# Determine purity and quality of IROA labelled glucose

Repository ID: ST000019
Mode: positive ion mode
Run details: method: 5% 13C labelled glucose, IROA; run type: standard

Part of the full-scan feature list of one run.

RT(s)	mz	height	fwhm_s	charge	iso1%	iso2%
161	151.064	2.9e5	3	-	-	-
161	211.077	1.6e5	35	-	-	-
161	102.049	1.4e5	6	-	-	-
162	126.990	1.3e5	4	-	-	-
162	180.068	2.8e5	201	-	-	-
162	114.957	1.6e5	4	-	-	-
162	236.222	1.5e5	12	-	-	-
162	217.159	1.3e5	2	-	-	-
162	100.040	3.7e5	11	-	-	-
162	151.064	3.2e5	11	-	-	-
162	151.089	2.2e5	8	-	-	-
162	271.263	1.5e5	3	-	-	-
162	117.074	1.3e5	3	-	-	-
163	99.004	4.8e5	147	-	-	-
163	178.059	3.1e5	167	-	-	-
163	126.998	2.8e5	79	-	-	-
163	197.059	1.7e5	2	-	-	-
163	96.021	2.2e5	63	-	-	-
163	142.991	2.0e5	12	-	-	-
163	217.003	1.9e5	7	-	-	-
163	143.070	1.7e5	36	-	-	-
163	71.086	3.5e5	198	-	-	-
163	123.035	1.9e5	26	-	-	-
163	90.092	1.8e5	38	-	-	-
163	169.086	1.6e5	5	-	-	-
163	145.059	1.4e5	3	-	-	-
164	81.015	2.0e5	48	-	-	-
164	108.039	2.4e5	34	-	-	-
164	237.185	1.7e5	4	-	-	-
164	164.063	1.7e5	5	-	-	-
164	146.997	1.5e5	8	-	-	-
164	186.185	1.5e5	11	-	-	-
164	139.531	1.4e5	4	-	-	-
164	184.072	1.3e5	2	-	-	-
165	159.962	2.2e5	207	-	-	-
165	102.055	1.8e5	16	-	-	-
165	151.019	1.6e5	8	-	-	-
165	208.944	1.6e5	2	-	-	-
165	151.119	1.6e5	206	-	-	-
165	219.027	1.5e5	3	-	-	-
165	138.136	1.6e5	3	-	-	-
165	214.138	4.2e5	160	-	-	-
165	136.073	2.3e5	85	-	-	-
165	165.557	2.4e5	41	-	-	-
165	75.036	1.7e5	25	-	-	-
165	201.185	1.6e5	4	-	-	-
165	233.153	1.4e5	9	-	-	-
165	102.049	1.3e5	4	-	-	-
166	105.037	9.3e5	44	-	-	-
166	122.044	2.2e5	159	-	-	-
166	89.051	1.7e5	2	-	-	-
166	184.100	1.6e5	10	-	-	-
166	197.075	1.4e5	6	-	-	-
166	130.040	1.4e5	5	-	-	-
166	151.076	2.7e5	80	-	-	-
166	205.195	1.9e5	130	-	-	-
166	90.018	1.7e5	10	-	-	-
166	217.159	1.5e5	3	-	-	-
166	151.020	1.5e5	3	-	-	-
166	185.983	1.4e5	2	-	-	-
166	105.034	1.3e5	6	-	-	-
166	196.045	1.3e5	2	-	-	-
166	145.086	1.6e5	5	-	-	-
167	159.149	3.9e5	147	-	-	-
167	133.064	3.1e5	5	-	-	-
167	144.542	2.4e5	67	-	-	-
167	99.056	1.4e5	6	-	-	-
167	227.087	1.7e5	9	-	-	-
167	226.128	1.6e5	25	-	-	-
167	106.992	1.3e5	4	-	-	-
168	167.030	1.6e5	11	-	-	-
168	236.222	1.4e5	6	-	-	-
168	163.940	1.7e5	15	-	-	-
168	89.033	1.6e5	2	-	-	-
168	237.185	1.4e5	2	-	-	-
168	145.122	1.0e6	205	-	-	-
168	173.052	1.8e5	49	-	-	-
168	149.117	1.7e5	55	-	-	-
168	169.086	1.7e5	2	-	-	-
168	136.039	1.6e5	9	-	-	-
168	143.034	1.3e5	5	-	-	-
169	151.089	2.2e5	6	-	-	-
169	712.235	1.9e5	19	-	-	-
169	197.059	1.8e5	1	-	-	-
169	126.990	1.6e5	3	-	-	-
169	236.939	3.3e5	144	-	-	-
169	117.960	1.6e5	14	-	-	-
169	133.086	1.5e5	7	-	-	-
169	324.217	1.5e5	3	-	-	-
169	207.985	1.3e5	3	-	-	-
170	177.014	1.8e5	7	-	-	-
170	126.956	1.6e5	13	-	-	-
170	150.037	1.6e5	2	-	-	-
170	152.071	1.5e5	8	-	-	-
170	135.945	4.7e5	158	-	-	-
170	91.025	1.7e5	2	-	-	-
170	257.147	1.6e5	7	-	-	-
170	100.039	3.3e5	11	-	-	-
170	164.063	1.5e5	4	-	-	-
170	142.123	1.4e5	5	-	-	-
170	159.117	1.4e5	1	-	-	-
171	85.102	3.3e5	210	-	-	-
171	188.979	1.4e5	4	-	-	-
171	186.185	1.7e5	321	-	-	-
171	146.072	1.5e5	3	-	-	-
171	138.136	1.4e5	5	-	-	-
171	145.086	1.4e5	2	-	-	-
171	179.040	1.3e5	2	-	-	-
171	100.040	3.8e5	10	-	-	-
171	151.064	2.9e5	10	-	-	-
171	84.084	1.4e5	3	-	-	-
172	209.154	1.7e5	5	-	-	-
172	139.531	1.7e5	3	-	-	-
172	102.128	1.7e5	14	-	-	-
172	99.034	1.6e5	2	-	-	-
172	90.018	1.5e5	12	-	-	-
172	219.027	1.5e5	5	-	-	-
172	185.984	1.4e5	6	-	-	-
173	124.015	4.1e5	174	-	-	-
173	237.185	1.6e5	4	-	-	-
173	197.059	1.6e5	4	-	-	-
173	224.044	1.4e5	5	-	-	-
173	133.055	1.8e5	3	-	-	-
173	116.107	1.6e5	9	-	-	-
173	175.131	1.4e5	3	-	-	-
174	151.064	2.8e5	3	-	-	-
174	91.025	2.2e5	3	-	-	-
174	151.019	1.5e5	5	-	-	-
174	169.086	1.6e5	4	-	-	-
174	221.074	1.4e5	5	-	-	-
174	167.977	3.9e5	184	-	-	-
174	413.267	1.6e5	7	-	-	-
174	196.045	1.3e5	2	-	-	-
174	218.139	1.6e5	5	-	-	-
174	217.159	1.6e5	8	-	-	-
174	169.159	1.5e5	14	-	-	-
175	231.145	8.6e5	144	-	-	-
175	82.023	1.3e5	3	-	-	-
175	133.064	3.4e5	7	-	-	-
175	223.094	1.7e5	7	-	-	-
175	156.102	1.7e5	50	-	-	-
175	105.046	1.7e5	5	-	-	-
175	223.109	1.4e5	6	-	-	-
176	94.046	2.4e5	15	-	-	-
176	105.037	9.0e5	5	-	-	-
176	151.064	3.0e5	5	-	-	-
176	176.073	1.6e5	24	-	-	-
176	126.990	1.4e5	7	-	-	-
176	224.044	1.6e5	8	-	-	-
176	257.147	1.4e5	5	-	-	-
177	87.526	1.9e5	35	-	-	-
177	139.531	1.8e5	4	-	-	-
177	99.034	1.5e5	3	-	-	-
177	171.084	1.8e5	80	-	-	-
177	133.043	1.6e5	8	-	-	-
177	94.066	1.4e5	14	-	-	-
177	197.075	1.4e5	5	-	-	-
177	133.079	4.5e5	102	-	-	-
177	102.055	2.1e5	8	-	-	-
177	209.154	1.6e5	9	-	-	-
178	205.107	1.4e5	2	-	-	-
178	190.090	1.4e5	4	-	-	-
178	171.099	1.3e5	3	-	-	-
178	143.070	1.6e5	10	-	-	-
178	169.086	1.4e5	4	-	-	-
178	140.115	1.3e5	5	-	-	-
178	246.170	4.9e5	146	-	-	-
178	137.987	4.1e5	175	-	-	-
178	133.064	3.5e5	5	-	-	-
178	102.049	1.4e5	12	-	-	-
179	142.123	1.3e5	2	-	-	-
179	99.056	1.3e5	2	-	-	-
179	151.064	2.7e5	5	-	-	-
179	151.089	2.3e5	19	-	-	-
179	151.078	1.8e5	6	-	-	-
179	89.051	1.8e5	7	-	-	-
179	101.024	1.6e5	8	-	-	-
179	156.966	5.2e5	226	-	-	-
180	178.089	2.0e5	99	-	-	-
180	180.087	1.5e5	5	-	-	-
180	146.997	1.5e5	4	-	-	-
180	151.019	1.5e5	7	-	-	-
180	151.020	1.4e5	5	-	-	-
180	142.991	1.4e5	6	-	-	-
180	184.100	1.6e5	6	-	-	-
180	108.039	1.3e5	4	-	-	-
180	143.034	1.3e5	3	-	-	-
181	124.039	1.7e5	2	-	-	-
181	105.037	8.2e5	2	-	-	-
181	105.046	1.4e5	2	-	-	-
181	196.045	1.3e5	3	-	-	-
182	100.039	3.3e5	5	-	-	-
182	151.050	2.6e5	16	-	-	-
182	151.064	2.2e5	2	-	-	-
182	198.097	2.2e5	47	-	-	-
182	185.983	1.7e5	9	-	-	-
182	225.047	6.0e5	183	-	-	-
182	97.008	2.0e5	142	-	-	-
182	229.216	1.7e5	31	-	-	-
182	131.107	1.6e5	5	-	-	-
